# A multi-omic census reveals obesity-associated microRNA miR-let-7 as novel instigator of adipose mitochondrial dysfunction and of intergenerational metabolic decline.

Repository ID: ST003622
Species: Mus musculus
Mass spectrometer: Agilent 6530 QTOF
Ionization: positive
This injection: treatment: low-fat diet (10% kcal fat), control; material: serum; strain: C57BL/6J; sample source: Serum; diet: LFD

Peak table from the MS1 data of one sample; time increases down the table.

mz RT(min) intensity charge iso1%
924.003 3.85 1.2e3 - -
436.217 3.85 8.6e2 - -
180.989 3.86 7.4e2 - -
351.703 3.86 7.0e2 - -
197.996 3.86 7.0e2 - -
121.140 3.86 3.7e3 - -
140.069 3.86 3.4e3 - -
264.127 3.86 3.1e3 - -
136.050 3.86 1.6e3 - -
231.167 3.86 1.1e3 - -
280.133 3.86 9.7e2 - -
194.123 3.86 9.3e2 - -
224.123 3.86 7.0e2 - -
81.938 3.87 1.7e3 - -
61.037 3.87 9.3e2 - -
225.126 3.87 8.5e2 - -
149.988 3.87 8.0e2 - -
142.960 3.87 7.7e2 - -
205.097 3.87 7.2e2 - -
156.040 3.87 7.1e2 - -
234.084 3.88 1.0e3 - -
301.128 3.88 8.8e2 - -
173.080 3.88 3.5e3 - -
85.029 3.88 1.3e3 - -
433.246 3.88 1.3e3 2 67
463.298 3.89 1.6e3 - -
255.136 3.89 8.4e2 - -
144.099 3.89 7.4e2 - -
166.085 3.89 1.6e3 - -
122.964 3.90 1.6e3 - -
172.957 3.90 1.1e3 - -
135.100 3.90 9.8e2 - -
157.084 3.91 3.8e3 - -
495.159 3.91 3.4e3 - -
196.120 3.91 1.1e3 - -
88.509 3.91 7.6e2 - -
59.054 3.91 7.5e2 - -
199.144 3.91 2.3e3 - -
184.986 3.91 8.3e2 - -
61.040 3.91 8.2e2 - -
136.052 3.92 1.7e3 - -
1041.434 3.92 1.6e3 1 49
116.978 3.92 1.0e3 - -
419.315 3.92 9.3e2 - -
445.120 3.93 3.9e3 1 18
146.117 3.93 3.3e3 - -
461.090 3.93 1.5e3 - -
327.102 3.93 9.8e2 - -
147.110 3.93 9.1e2 - -
159.000 3.93 7.9e2 - -
322.132 3.93 7.7e2 - -
229.151 3.93 1.2e3 - -
400.253 3.93 1.2e3 - -
145.047 3.93 1.1e3 - -
943.991 3.93 1.1e3 - -
316.137 3.94 3.4e3 1 25
330.087 3.94 1.5e3 - -
406.207 3.94 1.4e3 - -
223.990 3.94 1.3e3 - -
183.989 3.94 7.6e2 - -
253.125 3.95 2.5e3 - -
384.223 3.95 2.3e3 - -
270.156 3.95 2.2e3 - -
156.041 3.95 1.3e3 - -
349.145 3.95 1.2e3 - -
389.131 3.95 7.9e2 - -
183.091 3.95 7.1e2 - -
419.313 3.95 7.1e2 - -
136.111 3.95 7.0e2 - -
171.111 3.95 1.8e3 - -
154.968 3.95 1.3e3 - -
310.166 3.95 1.1e3 - -
140.961 3.95 7.0e2 - -
421.147 3.96 3.8e3 - -
298.098 3.96 3.2e3 - -
318.154 3.96 2.8e3 - -
165.112 3.96 2.2e3 - -
231.169 3.96 1.7e3 - -
443.128 3.96 1.6e3 - -
280.130 3.96 1.4e3 - -
115.082 3.96 9.9e2 - -
149.986 3.96 9.4e2 - -
109.075 3.96 9.1e2 - -
195.992 3.97 1.2e3 - -
151.096 3.97 9.5e2 - -
195.996 3.97 8.4e2 - -
89.060 3.98 2.7e3 - -
139.053 3.98 1.9e3 - -
284.207 3.98 1.7e3 - -
993.917 3.98 7.5e2 - -
621.304 3.98 7.1e2 - -
133.085 3.98 4.2e3 - -
709.937 3.98 2.5e3 - -
323.101 3.98 2.3e3 - -
177.113 3.98 1.5e3 - -
195.124 3.98 1.5e3 - -
827.923 3.98 1.4e3 3 150
276.180 3.98 1.3e3 - -
733.232 3.98 9.0e2 - -
733.087 3.98 8.7e2 - -
